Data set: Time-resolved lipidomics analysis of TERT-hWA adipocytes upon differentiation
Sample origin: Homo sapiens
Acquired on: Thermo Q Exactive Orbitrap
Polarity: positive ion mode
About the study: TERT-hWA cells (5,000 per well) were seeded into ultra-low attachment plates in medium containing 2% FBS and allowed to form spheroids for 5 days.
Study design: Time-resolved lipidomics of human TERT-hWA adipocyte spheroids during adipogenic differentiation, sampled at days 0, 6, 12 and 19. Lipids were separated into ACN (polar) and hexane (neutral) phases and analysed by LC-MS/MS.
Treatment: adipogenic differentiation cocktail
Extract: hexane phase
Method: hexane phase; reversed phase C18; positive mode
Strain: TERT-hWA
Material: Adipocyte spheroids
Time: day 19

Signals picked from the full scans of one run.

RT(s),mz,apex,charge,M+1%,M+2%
618,261.1311,2.4e4,-,-,-
621,736.6092,4.8e4,1,55,-
621,280.1755,3.3e4,-,-,-
621,286.2743,3.1e4,-,-,-
621,504.4994,2.8e4,-,-,-
621,337.2351,2.7e4,-,-,-
621,316.2486,2.4e4,-,-,-
624,497.3974,9.9e4,-,-,-
624,490.4263,9.8e4,1,51,-
624,518.4575,8.4e4,1,36,-
624,498.4003,5.6e4,-,-,-
624,702.5370,4.5e4,-,-,-
624,267.1580,4.1e4,-,-,-
624,416.8129,2.3e4,-,-,-
626,834.2203,8.6e4,1,75,-
626,492.4422,7.2e4,-,-,-
626,556.5300,4.4e4,-,-,-
626,293.1732,4.1e4,-,-,-
626,350.9874,4.0e4,-,-,-
626,560.4230,3.8e4,-,-,-
626,349.0604,3.5e4,-,-,-
626,385.2352,3.0e4,-,-,-
626,293.2099,2.7e4,-,-,-
626,281.1652,2.7e4,-,-,-
629,383.2044,2.1e5,-,-,-
629,302.1447,1.2e5,-,-,-
629,533.4542,7.4e4,-,-,-
629,299.1469,4.3e4,-,-,-
629,567.4395,3.7e4,-,-,-
629,269.1747,3.4e4,-,-,-
629,285.1311,3.1e4,-,-,-
629,287.1545,2.5e4,-,-,-
632,610.5409,2.5e5,-,-,-
632,774.2521,1.3e5,-,-,-
632,577.4231,1.1e5,-,-,-
634,253.2161,4.2e4,-,-,-
634,541.4509,3.8e4,-,-,-
637,1075.7126,2.1e5,1,73,-
637,796.5632,1.9e5,1,62,-
637,963.5867,7.5e4,-,-,-
637,780.6348,6.6e4,-,-,-
637,346.0096,6.0e4,-,-,-
637,285.2425,5.4e4,-,-,-
637,393.2874,5.2e4,-,-,-
637,572.4877,5.1e4,-,-,-
637,303.2896,4.4e4,-,-,-
637,299.2583,4.3e4,-,-,-
640,821.4100,2.1e5,1,49,-
640,743.3919,1.9e5,-,-,-
640,300.8955,1.6e5,-,-,-
640,784.5256,1.5e5,1,53,-
640,777.5687,1.4e5,-,-,-
640,721.5074,1.4e5,-,-,-
640,608.3890,1.3e5,-,-,-
640,889.3960,1.2e5,-,-,-
640,835.5235,8.0e4,-,-,-
640,749.5383,7.9e4,-,-,-
640,974.8081,7.7e4,-,-,-
640,706.4943,7.1e4,-,-,-
640,462.1467,7.0e4,-,-,-
640,528.4989,5.7e4,-,-,-
640,740.7641,5.4e4,-,-,-
640,997.5713,4.0e4,-,-,-
642,796.5269,1.5e5,1,44,-
642,707.4914,6.8e4,-,-,-
642,295.2118,6.3e4,-,-,-
642,332.3313,5.2e4,-,-,-
642,557.4459,4.7e4,-,-,-
642,434.7800,4.4e4,-,-,-
642,463.1303,4.0e4,-,-,-
645,674.7751,5.6e4,-,-,-
645,489.3947,5.5e4,-,-,-
645,580.4939,5.0e4,-,-,-
645,886.7685,5.0e4,-,-,-
645,777.8127,5.0e4,-,-,-
645,256.8506,4.9e4,-,-,-
648,608.5259,1.2e5,1,44,-
648,571.4613,7.1e4,-,-,-
648,470.8123,7.0e4,-,-,-
648,274.1645,3.4e4,-,-,-
650,280.8379,4.3e4,-,-,-
650,668.6198,4.1e4,-,-,-
650,304.8945,3.4e4,-,-,-
650,563.3705,3.0e4,-,-,-
653,613.4812,6.3e4,-,-,-
653,276.1193,5.3e4,-,-,-
656,629.4555,9.3e4,-,-,-
656,533.4551,5.7e4,-,-,-
656,513.3712,5.2e4,-,-,-
656,480.3536,3.7e4,-,-,-
656,640.8302,3.0e4,-,-,-
656,312.2299,2.8e4,-,-,-
658,1072.3085,2.0e5,1,104,83
658,426.8419,6.1e4,-,-,-
658,591.4018,4.0e4,-,-,-
658,742.7617,4.0e4,-,-,-
658,523.5201,3.2e4,-,-,-
661,482.2880,3.5e4,-,-,-
661,562.8188,3.4e4,-,-,-
661,480.1579,3.1e4,-,-,-
661,582.8630,2.9e4,-,-,-
664,550.2181,2.1e5,1,48,25
664,576.5565,4.5e4,-,-,-
664,283.1900,3.1e4,-,-,-
664,424.8976,3.1e4,-,-,-
667,532.4402,2.1e5,-,-,-
667,560.4711,1.3e5,1,32,-
667,553.3694,6.5e4,-,-,-
667,518.5148,5.3e4,-,-,-
667,337.2349,3.7e4,-,-,-
667,572.4887,3.5e4,-,-,-
667,421.8889,3.4e4,-,-,-
669,626.5359,1.8e5,1,43,-
669,619.4343,1.3e5,-,-,-
669,572.8480,3.3e4,-,-,-
669,283.1755,3.1e4,-,-,-
669,565.8184,2.9e4,-,-,-
669,348.8253,2.6e4,-,-,-
672,585.4495,6.4e4,-,-,-
672,455.3136,3.4e4,-,-,-
672,346.2225,3.3e4,-,-,-
672,763.5545,2.6e4,-,-,-
675,507.8596,3.2e4,-,-,-
675,408.3324,2.7e4,-,-,-
677,741.5647,9.0e4,1,47,-
677,736.6091,7.4e4,1,58,-
677,764.6388,5.3e4,-,-,-
677,757.5384,3.1e4,-,-,-
677,318.2277,3.0e4,-,-,-
677,280.1756,2.9e4,-,-,-
677,358.3318,2.8e4,-,-,-
677,278.1318,2.6e4,-,-,-
680,715.5489,7.7e4,1,54,-
680,267.1205,3.3e4,-,-,-
680,283.2258,3.2e4,-,-,-
683,710.5929,5.8e4,-,-,-
683,620.4376,5.6e4,-,-,-
683,497.8311,3.1e4,-,-,-
683,294.1918,2.8e4,-,-,-
683,392.3737,2.5e4,-,-,-
685,372.1362,1.3e5,-,-,-
685,271.0329,7.5e4,-,-,-
685,643.4918,6.5e4,-,-,-
685,738.6247,5.5e4,-,-,-
685,257.0997,3.7e4,-,-,-
685,317.3051,2.9e4,-,-,-
685,906.8275,2.8e4,-,-,-
688,644.4950,6.9e4,-,-,-
688,448.3507,3.4e4,-,-,-
691,400.2332,3.0e4,-,-,-
691,385.1539,2.9e4,-,-,-
693,650.5361,1.2e5,1,46,-
693,655.4920,1.2e5,1,44,-
693,908.2389,5.4e4,1,88,108
693,278.2692,3.2e4,-,-,-
693,544.8934,2.8e4,-,-,-
696,285.1311,3.7e4,-,-,-
698,334.3316,6.1e4,-,-,-
698,489.8766,3.3e4,-,-,-
698,334.2225,3.1e4,-,-,-
701,820.7786,3.4e4,-,-,-
704,568.5781,1.9e5,1,34,-
704,610.6248,1.7e5,1,49,-
704,1096.0459,1.7e5,1,72,-
704,949.7937,5.5e4,-,-,-
704,366.2641,3.3e4,-,-,-
704,295.1517,3.2e4,-,-,-
704,304.2120,3.1e4,-,-,-
706,596.6094,9.2e4,-,-,-
706,670.5620,7.6e4,-,-,-
706,675.5172,6.7e4,-,-,-
706,537.5701,5.6e4,-,-,-
706,283.1754,3.5e4,-,-,-
706,284.2221,3.4e4,-,-,-
706,294.2641,3.2e4,-,-,-
706,497.2586,3.2e4,-,-,-
706,432.2810,2.7e4,-,-,-
709,632.5040,1.9e5,1,45,-
709,712.2344,8.1e4,1,64,-
709,532.5308,6.6e4,-,-,-
709,702.5357,4.1e4,-,-,-
709,393.2871,3.8e4,-,-,-
712,374.0632,2.2e5,-,-,-
712,660.5349,1.1e5,-,-,-
712,653.4336,1.1e5,-,-,-
712,376.0602,7.5e4,-,-,-
712,303.2896,3.4e4,-,-,-
712,302.2327,3.1e4,-,-,-
712,289.1412,2.7e4,-,-,-
714,638.5722,1.7e5,1,40,-
714,417.3774,5.3e4,-,-,-
714,251.1635,4.9e4,-,-,-
714,328.3211,4.7e4,-,-,-
714,339.2887,4.1e4,-,-,-
714,308.2070,3.7e4,-,-,-
714,516.4272,3.4e4,-,-,-
714,274.1644,3.4e4,-,-,-
714,300.2535,3.2e4,-,-,-
717,722.5142,2.3e5,1,58,-
717,727.4692,1.7e5,1,54,-
